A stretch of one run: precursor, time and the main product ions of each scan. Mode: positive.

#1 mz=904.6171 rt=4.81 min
strong (>30%): 184.073 904.607
medium (5-30%): 220.129 514.036 514.315 645.545 732.544

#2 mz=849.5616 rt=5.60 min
strong (>30%): 184.072 355.068 832.579
medium (5-30%): 87.046 185.074 223.064 341.018 371.103 429.084 626.386 627.379 666.452 667.467 790.449 791.456

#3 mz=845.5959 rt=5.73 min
strong (>30%): 184.073 845.594
medium (5-30%): 827.666

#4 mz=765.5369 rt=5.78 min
strong (>30%): 184.073
medium (5-30%): 186.079 577.521
weak (<5%): 104.107

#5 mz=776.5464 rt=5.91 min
strong (>30%): 184.074 776.552
medium (5-30%): 60.081 593.447
weak (<5%): 146.981 371.106 591.541 592.545 717.453

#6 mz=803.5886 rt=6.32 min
strong (>30%): 184.073
medium (5-30%): 86.098 179.988 619.559 661.509 716.534 744.493 745.471 772.493

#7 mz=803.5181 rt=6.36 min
strong (>30%): 184.073 663.476 663.535
medium (5-30%): 592.536 775.596

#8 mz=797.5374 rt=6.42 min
strong (>30%): 184.074 739.466
medium (5-30%): 71.073 162.956 755.488 760.578
weak (<5%): 185.078 797.545

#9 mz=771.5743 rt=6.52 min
strong (>30%): 184.074
medium (5-30%): 630.553 760.587 771.567
weak (<5%): 683.411

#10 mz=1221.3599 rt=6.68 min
strong (>30%): 221.085 281.052 282.050 355.069 356.071 371.103 429.089 430.087 445.120 503.106
medium (5-30%): 73.048 183.102 341.016 342.018 372.102 373.093 415.039 431.081 446.120 447.119 520.138 783.578

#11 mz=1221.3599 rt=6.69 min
strong (>30%): 355.068 371.102 429.087 504.108
medium (5-30%): 223.064 282.048 297.082 298.082 356.070 372.104 430.087 445.121 446.120 519.135 810.583 815.210 843.606 844.653 964.278 1186.306 1186.405 1187.304

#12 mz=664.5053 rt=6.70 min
strong (>30%): 496.272 552.332 608.391 664.498
medium (5-30%): 327.077 386.293 439.194 440.207 495.266 551.325 553.327 608.297 609.383 610.825
weak (<5%): 351.232

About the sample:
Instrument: 6560 Q-TOF LC/MS
Study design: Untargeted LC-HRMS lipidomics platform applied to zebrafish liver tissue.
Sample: run type: pooled QC
Dataset: Lipidomics of zebrafish liver tissues
